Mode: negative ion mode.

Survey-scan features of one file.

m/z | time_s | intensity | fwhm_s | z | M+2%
195.811 | 711 | 1.4e1 | 5 | - | -
144.921 | 711 | 1.4e1 | 3 | - | -
207.831 | 711 | 1.1e1 | 4 | - | -
174.868 | 711 | 1.5e1 | 4 | - | -
134.986 | 711 | 1.1e1 | 6 | - | -
137.010 | 712 | 3.7e1 | 31 | - | -
172.869 | 712 | 1.3e1 | 5 | - | -
485.281 | 713 | 2.0e1 | 5 | - | -
172.834 | 713 | 1.8e1 | 10 | - | -
125.929 | 713 | 1.3e1 | 3 | - | -
405.276 | 714 | 2.1e1 | 5 | - | -
174.835 | 714 | 1.1e1 | 5 | - | -
197.808 | 714 | 2.4e1 | 5 | - | -
118.932 | 714 | 8.1e0 | 4 | - | -
205.852 | 715 | 9.1e0 | 6 | - | -
112.987 | 715 | 9.1e0 | 4 | - | -
118.994 | 715 | 6.1e0 | 4 | - | -
162.837 | 715 | 1.9e1 | 6 | - | -
312.184 | 715 | 4.1e0 | 5 | - | -
265.152 | 716 | 2.9e1 | 5 | - | -
134.899 | 716 | 2.7e1 | 4 | - | -
653.386 | 716 | 1.3e1 | 2 | - | -
406.275 | 716 | 4.1e0 | 5 | - | -
117.928 | 717 | 3.2e1 | 19 | - | -
102.949 | 717 | 2.2e1 | 23 | - | -
200.852 | 717 | 9.1e0 | 5 | - | -
112.984 | 717 | 7.1e0 | 6 | - | -
155.862 | 718 | 6.1e0 | 5 | - | -
405.263 | 718 | 2.2e1 | 4 | - | -
159.875 | 718 | 9.1e0 | 5 | - | -
151.874 | 718 | 8.0e0 | 5 | - | -
188.853 | 718 | 6.1e0 | 7 | - | -
113.929 | 718 | 5.1e0 | 6 | - | -
197.809 | 719 | 2.4e1 | 6 | - | -
100.930 | 719 | 3.5e1 | 9 | - | -
144.923 | 719 | 1.5e1 | 7 | - | -
216.857 | 719 | 1.2e1 | 6 | - | -
153.870 | 720 | 6.1e0 | 5 | - | -
160.844 | 720 | 2.1e1 | 11 | - | -
127.871 | 720 | 1.8e1 | 10 | - | -
145.931 | 720 | 9.1e0 | 5 | - | -
485.289 | 721 | 1.6e1 | 7 | - | -
160.839 | 721 | 1.4e1 | 7 | - | -
429.799 | 721 | 5.1e0 | 5 | - | -
170.833 | 721 | 2.5e1 | 7 | - | -
173.871 | 721 | 1.5e1 | 5 | - | -
118.991 | 721 | 7.1e0 | 7 | - | -
311.172 | 722 | 1.9e1 | 11 | - | -
161.861 | 722 | 1.0e1 | 5 | - | -
201.849 | 722 | 7.0e0 | 4 | - | -
101.924 | 722 | 6.4e0 | 4 | - | -
125.877 | 723 | 2.7e1 | 5 | - | -
162.838 | 723 | 2.1e1 | 4 | - | -
114.933 | 723 | 1.2e1 | 6 | - | -
118.926 | 724 | 1.0e1 | 4 | - | -
170.837 | 725 | 2.2e1 | 13 | - | -
206.974 | 725 | 1.3e1 | 4 | - | -
146.946 | 725 | 1.1e1 | 5 | - | -
101.932 | 725 | 1.1e1 | 8 | - | -
141.869 | 725 | 7.1e0 | 5 | - | -
155.866 | 725 | 4.1e0 | 8 | - | -
101.932 | 726 | 1.1e1 | 8 | - | -
272.797 | 727 | 9.1e0 | 4 | - | -
160.907 | 727 | 3.0e0 | 4 | - | -
228.800 | 727 | 3.0e0 | 4 | - | -
137.009 | 727 | 3.1e1 | 17 | - | -
114.937 | 728 | 1.9e1 | 5 | - | -
135.901 | 728 | 8.1e0 | 6 | - | -
125.874 | 728 | 2.7e1 | 7 | - | -
197.809 | 728 | 2.2e1 | 4 | - | -
162.842 | 728 | 2.1e1 | 7 | - | -
125.929 | 728 | 1.8e1 | 14 | - | -
199.805 | 728 | 1.2e1 | 8 | - | -
205.841 | 728 | 8.1e0 | 4 | - | -
183.018 | 729 | 1.0e1 | 6 | - | -
325.176 | 729 | 8.1e0 | 4 | - | -
153.874 | 729 | 7.1e0 | 5 | - | -
159.868 | 729 | 6.1e0 | 4 | - | -
180.856 | 729 | 5.5e0 | 6 | - | -
134.991 | 730 | 8.1e0 | 6 | - | -
272.785 | 730 | 7.1e0 | 2 | - | -
151.873 | 731 | 5.1e0 | 7 | - | -
123.904 | 731 | 8.6e0 | 5 | - | -
170.832 | 732 | 1.8e1 | 5 | - | -
136.889 | 732 | 1.7e1 | 5 | - | -
429.805 | 732 | 3.0e0 | 4 | - | -
134.895 | 732 | 3.1e1 | 3 | - | -
207.837 | 732 | 8.9e0 | 7 | - | -
219.846 | 732 | 5.1e0 | 5 | - | -
129.872 | 732 | 4.1e0 | 4 | - | -
206.975 | 733 | 1.2e1 | 7 | - | -
145.934 | 733 | 8.3e0 | 2 | - | -
118.931 | 733 | 9.0e0 | 4 | - | -
144.921 | 734 | 1.3e1 | 6 | - | -
199.796 | 734 | 6.1e0 | 4 | - | -
162.841 | 734 | 2.1e1 | 15 | - | -
405.277 | 735 | 2.5e1 | 4 | - | -
164.840 | 735 | 8.1e0 | 4 | - | -
172.827 | 735 | 1.7e1 | 6 | - | -
114.939 | 735 | 1.3e1 | 4 | - | -
170.839 | 736 | 1.6e1 | 6 | - | -
199.856 | 736 | 1.8e1 | 8 | - | -
405.268 | 737 | 1.9e1 | 4 | - | -
141.865 | 737 | 6.1e0 | 6 | - | -
195.817 | 738 | 1.5e1 | 5 | - | -
159.868 | 738 | 9.8e0 | 8 | - | -
200.850 | 738 | 9.8e0 | 4 | - | -
155.864 | 738 | 6.8e0 | 6 | - | -
137.008 | 739 | 3.4e1 | 3 | - | -
197.810 | 739 | 2.2e1 | 6 | - | -
134.988 | 739 | 9.1e0 | 5 | - | -
297.244 | 739 | 7.4e0 | 4 | - | -
153.872 | 739 | 7.1e0 | 4 | - | -
126.875 | 739 | 3.0e0 | 6 | - | -
100.933 | 740 | 3.9e1 | 14 | - | -
171.883 | 740 | 9.2e0 | 5 | - | -
325.186 | 740 | 9.1e0 | 5 | - | -
189.861 | 740 | 6.1e0 | 6 | - | -
523.995 | 741 | 4.4e1 | 9 | - | -
487.026 | 741 | 2.0e1 | 5 | - | -
533.011 | 741 | 1.5e1 | 4 | - | -
549.019 | 741 | 6.9e0 | 3 | - | -
119.916 | 741 | 3.0e0 | 7 | - | -
125.929 | 741 | 2.0e1 | 4 | - | -
460.016 | 741 | 1.1e1 | 11 | - | -
137.008 | 742 | 3.1e1 | 6 | - | -
172.829 | 742 | 1.8e1 | 4 | - | -
168.841 | 742 | 1.2e1 | 5 | - | -
476.985 | 742 | 4.1e0 | 4 | - | -
209.843 | 742 | 4.1e0 | 4 | - | -
458.022 | 742 | 2.7e1 | 5 | - | -
533.021 | 742 | 1.6e1 | 4 | - | -
524.983 | 743 | 1.6e1 | 7 | - | -
136.886 | 743 | 1.7e1 | 5 | - | -
118.929 | 743 | 1.2e1 | 5 | - | -
309.179 | 743 | 6.9e0 | 4 | - | -
168.985 | 743 | 5.7e0 | 5 | - | -
493.994 | 744 | 1.9e1 | 4 | - | -
173.876 | 744 | 7.6e0 | 5 | - | -
557.933 | 744 | 6.1e0 | 4 | - | -
514.961 | 744 | 3.4e1 | 4 | - | -
170.839 | 744 | 2.5e1 | 4 | - | -
112.987 | 744 | 1.1e1 | 5 | - | -
125.875 | 745 | 2.1e1 | 4 | - | -
102.951 | 745 | 1.9e1 | 4 | - | -
515.957 | 745 | 2.7e1 | 9 | - | -
445.243 | 745 | 8.1e0 | 5 | - | -
113.928 | 745 | 6.5e0 | 4 | - | -
149.011 | 746 | 2.8e1 | 10 | - | -
475.071 | 746 | 1.0e1 | 5 | - | -
831.459 | 746 | 5.1e0 | 6 | - | -
241.800 | 746 | 4.1e0 | 6 | - | -
313.101 | 747 | 7.1e0 | 7 | - | -
518.993 | 747 | 5.1e0 | 3 | - | -
134.984 | 747 | 7.1e0 | 7 | - | -
549.013 | 747 | 6.1e0 | 4 | - | -
595.924 | 747 | 3.0e0 | 5 | - | -
458.027 | 748 | 2.4e1 | 5 | - | -
162.981 | 748 | 9.9e0 | 8 | - | -
135.896 | 748 | 9.2e0 | 8 | - | -
153.867 | 748 | 8.1e0 | 4 | - | -
102.946 | 749 | 1.7e1 | 3 | - | -
162.843 | 749 | 1.5e1 | 3 | - | -
146.944 | 749 | 1.1e1 | 5 | - | -
167.875 | 749 | 5.1e0 | 5 | - | -
195.813 | 749 | 1.7e1 | 6 | - | -
114.937 | 749 | 1.5e1 | 5 | - | -
199.809 | 750 | 1.1e1 | 7 | - | -
164.836 | 750 | 9.1e0 | 6 | - | -
134.894 | 750 | 3.2e1 | 7 | - | -
144.926 | 750 | 1.2e1 | 3 | - | -
458.012 | 751 | 2.6e1 | 10 | - | -
504.062 | 751 | 2.1e1 | 18 | - | -
206.968 | 751 | 2.0e1 | 5 | - | -
101.935 | 751 | 1.1e1 | 3 | - | -
532.016 | 752 | 2.4e1 | 4 | 1 | -
168.842 | 752 | 1.3e1 | 3 | - | -
160.840 | 752 | 1.7e1 | 3 | - | -
828.105 | 752 | 8.7e0 | 4 | - | -
149.009 | 753 | 2.9e1 | 8 | - | -
102.950 | 753 | 2.1e1 | 4 | - | -
484.076 | 753 | 1.8e1 | 6 | - | -
516.973 | 753 | 1.5e1 | 4 | - | -
486.286 | 753 | 1.3e1 | 6 | - | -
509.985 | 753 | 7.1e0 | 5 | - | -
178.981 | 753 | 4.8e0 | 4 | - | -
165.041 | 753 | 4.2e1 | 20 | - | -
505.059 | 753 | 1.4e1 | 3 | - | -
134.990 | 753 | 8.5e0 | 6 | - | -
197.808 | 754 | 2.2e1 | 6 | - | -
146.937 | 754 | 1.2e1 | 4 | - | -
103.920 | 754 | 6.1e0 | 7 | - | -
122.893 | 754 | 5.9e0 | 5 | - | -
141.871 | 755 | 7.1e0 | 5 | - | -
293.174 | 755 | 6.4e0 | 5 | - | -
102.947 | 755 | 2.3e1 | 20 | - | -
195.812 | 755 | 1.5e1 | 3 | - | -
445.240 | 755 | 8.1e0 | 7 | - | -
458.023 | 756 | 2.7e1 | 7 | - | -
199.803 | 756 | 1.5e1 | 2 | - | -
